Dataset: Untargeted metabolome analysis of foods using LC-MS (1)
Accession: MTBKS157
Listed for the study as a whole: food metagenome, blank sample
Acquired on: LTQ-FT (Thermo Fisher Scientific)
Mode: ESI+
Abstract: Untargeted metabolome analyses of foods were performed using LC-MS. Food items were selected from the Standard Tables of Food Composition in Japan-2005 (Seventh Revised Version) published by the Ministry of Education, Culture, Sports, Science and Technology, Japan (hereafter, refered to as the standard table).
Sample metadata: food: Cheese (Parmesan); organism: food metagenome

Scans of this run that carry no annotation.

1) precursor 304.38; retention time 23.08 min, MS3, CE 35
m/z (Th)	I
262.1278	100
287.2625	67
288.2241	54
259.1412	25
245.0927	23
158.0462	23
244.1185	10
260.2435	9
190.2531	9
242.1850	5
111.9448	5
246.2377	4
140.2398	4
262.8138	4
217.2850	3
91.6520	3

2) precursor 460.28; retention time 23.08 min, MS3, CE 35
m/z (Th)	I
313.1045	100
181.9803	86
327.1240	24
442.1230	12
331.2564	9
154.1165	8
296.1779	7
260.9729	4

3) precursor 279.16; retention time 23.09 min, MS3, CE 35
m/z (Th)	I
147.9921	100
262.0735	26
131.8174	8
104.1041	8
243.7610	7
230.8849	4
261.0799	4

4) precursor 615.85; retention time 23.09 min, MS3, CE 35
m/z (Th)	I
523.4706	100
598.9696	73
606.9818	54
514.3778	33
329.4707	28
516.6163	27
562.8754	26
513.5645	17
301.2429	15
540.7550	9
599.5960	7
460.6872	6

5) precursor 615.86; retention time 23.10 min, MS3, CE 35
m/z (Th)	I
598.7767	100
577.2535	50
531.6766	35
599.7526	18
329.0512	14

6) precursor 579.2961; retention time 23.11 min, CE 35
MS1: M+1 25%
m/z (Th)	I
543.4682	100
459.4519	92
561.4170	78
417.3314	75
466.5107	35
526.3732	27
356.1119	23
436.4495	23
484.4341	18
448.2562	16
544.4255	15
400.2948	14
525.3613	10
562.6808	9
465.9088	8
508.4455	8
338.2028	7
430.3209	7
398.3633	6
267.1593	5
305.3020	5
441.4142	4

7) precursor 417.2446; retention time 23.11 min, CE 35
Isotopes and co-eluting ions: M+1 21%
m/z (Th)	I
304.2208	100
400.3605	85
286.1912	41
203.0061	33
269.1777	20
287.2593	14
399.2488	11
227.2515	9
381.3576	9
243.1573	5
157.1415	5
358.3227	4
175.0566	4
139.9068	3
408.3382	3
241.1940	3
357.2687	2

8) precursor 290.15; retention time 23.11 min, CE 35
m/z (Th)	I
281.1526	100
272.1722	71
248.2295	5
244.1051	4

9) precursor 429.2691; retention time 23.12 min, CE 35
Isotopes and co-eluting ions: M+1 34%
m/z (Th)	I
215.0064	100
411.3757	21
393.3930	20
245.1757	8
204.0969	5
361.2449	5
318.1394	3
413.4695	3
297.0914	2
253.2206	2

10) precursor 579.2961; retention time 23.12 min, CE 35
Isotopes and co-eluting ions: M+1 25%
m/z (Th)	I
543.3981	100
459.3455	82
561.3817	76
417.3926	68
544.2985	36
448.3013	24
466.3691	23
418.3459	22
460.3765	21
562.4043	19
356.2109	18
525.7205	18
398.2714	15
484.4222	10
436.2299	10
526.5085	10
400.3636	9
430.4012	8
527.4202	6
225.2181	6
449.3571	6
495.3406	5

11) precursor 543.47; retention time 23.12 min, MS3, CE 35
m/z (Th)	I
356.3738	100
525.4367	60
338.3228	43
398.3975	42
225.0914	30
495.3076	24
526.3516	20
267.1466	13
196.9704	9
507.4943	7
412.4352	7
243.3977	7
489.5740	7
498.9760	6
508.4651	5
399.2587	4
155.9120	4
167.8789	4
207.2250	3
462.4180	2
364.5396	2

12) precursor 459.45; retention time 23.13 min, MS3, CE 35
m/z (Th)	I
441.5767	100
356.2617	25
424.4523	23
346.3667	19
328.3002	19
310.1145	11
338.3467	9
400.2508	7
440.9713	5
402.5141	4
442.4339	4
398.2827	4
225.1652	3
199.1052	3
293.2401	3

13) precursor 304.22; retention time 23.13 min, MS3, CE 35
m/z (Th)	I
287.3273	100
286.2726	55
174.9900	52
245.0303	17
269.0906	16
157.9892	9
252.1810	7
251.3618	4
227.0282	3
223.9371	3
157.0268	3

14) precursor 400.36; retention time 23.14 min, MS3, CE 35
m/z (Th)	I
241.2155	100
287.1720	84
269.1202	76
382.4370	15
226.2264	13
365.0377	4

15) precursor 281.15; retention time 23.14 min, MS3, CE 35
m/z (Th)	I
248.2122	100
272.2621	62
254.1932	24
99.0346	14
248.9664	7
205.9805	4

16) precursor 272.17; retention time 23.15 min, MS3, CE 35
m/z (Th)	I
248.1867	100
254.1966	75
263.2485	40
228.0669	26
244.2766	17
200.0356	7
250.5794	4

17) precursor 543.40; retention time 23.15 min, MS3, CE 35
m/z (Th)	I
356.1177	100
525.5428	45
508.5168	42
398.4955	40
338.4163	36
225.1609	33
267.2167	25
466.2820	19
367.5482	19
197.1278	19
526.4153	17
273.1947	12
279.5886	12
490.1517	11
381.7540	10
283.1319	10
226.0091	9
339.0482	9
178.9873	9
306.8846	9
527.6607	7
489.3250	7

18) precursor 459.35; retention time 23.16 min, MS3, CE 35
m/z (Th)	I
441.3158	100
424.4528	51
346.3324	27
356.3928	17
311.3139	17
442.4215	15
328.3029	15
338.3611	14
398.4027	12
184.8907	8
139.9928	7
243.2151	5
287.3612	5
400.3930	4
425.2537	2
251.2514	2
310.2568	2

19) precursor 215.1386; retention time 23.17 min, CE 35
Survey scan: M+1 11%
m/z (Th)	I
116.0124	100

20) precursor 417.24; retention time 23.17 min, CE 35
m/z (Th)	I
203.0959	100
304.2183	98
400.3637	85
286.1594	52
399.2611	21
287.2092	14
227.1126	10
241.1839	8
269.1837	8
381.2198	7
157.0013	5
245.2480	5
289.3372	4
243.0938	4
251.8313	3
258.2888	3
364.3912	2

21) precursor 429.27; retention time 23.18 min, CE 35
m/z (Th)	I
215.0648	100
243.9304	13
369.2193	11
419.8149	8
383.3412	7
339.2134	5
411.4442	4
413.2615	3
314.2281	3

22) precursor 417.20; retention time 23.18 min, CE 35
m/z (Th)	I
304.2515	100
203.0814	89
400.3532	70
286.1967	38
399.2497	32
287.1603	14
241.2069	13
269.1537	11
382.3491	7
227.1950	7
289.2635	6
408.3299	5
358.0928	4
243.3016	3
381.2897	3
199.1698	3
271.2361	3

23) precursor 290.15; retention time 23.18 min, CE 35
m/z (Th)	I
281.1742	100
272.2401	94
215.2193	14
172.9813	6
249.1460	4
248.1281	4
144.9315	2
244.2013	2

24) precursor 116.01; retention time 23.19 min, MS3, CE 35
m/z (Th)	I
69.8867	100

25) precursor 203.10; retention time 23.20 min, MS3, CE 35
m/z (Th)	I
69.9166	100
185.0943	36

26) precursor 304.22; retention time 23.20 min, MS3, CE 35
m/z (Th)	I
287.2451	100
175.1849	54
286.3123	22
157.0118	15
268.3184	14
158.1538	12
269.2054	8
111.5725	6
245.2663	5
226.0864	5
251.8736	5
97.7483	4
240.8600	3
115.2978	3
251.2160	2

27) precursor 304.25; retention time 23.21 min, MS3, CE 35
m/z (Th)	I
286.4671	100
287.3068	46
175.2079	33
245.3762	13
172.2262	13
158.0212	13
252.2112	11
226.1928	9
129.0675	5
209.9993	3
156.8695	3
268.9658	3

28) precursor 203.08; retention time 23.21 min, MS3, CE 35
m/z (Th)	I
69.9947	100
185.1205	29
105.8521	5
116.1844	3

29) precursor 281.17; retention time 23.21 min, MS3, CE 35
m/z (Th)	I
248.1686	100
272.1575	58
263.2428	18
215.1474	13
255.1555	7
263.8702	6
127.0087	2

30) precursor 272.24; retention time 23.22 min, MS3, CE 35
m/z (Th)	I
248.2174	100
263.0927	98
254.0912	67
214.1977	20
226.8742	16
264.1105	6
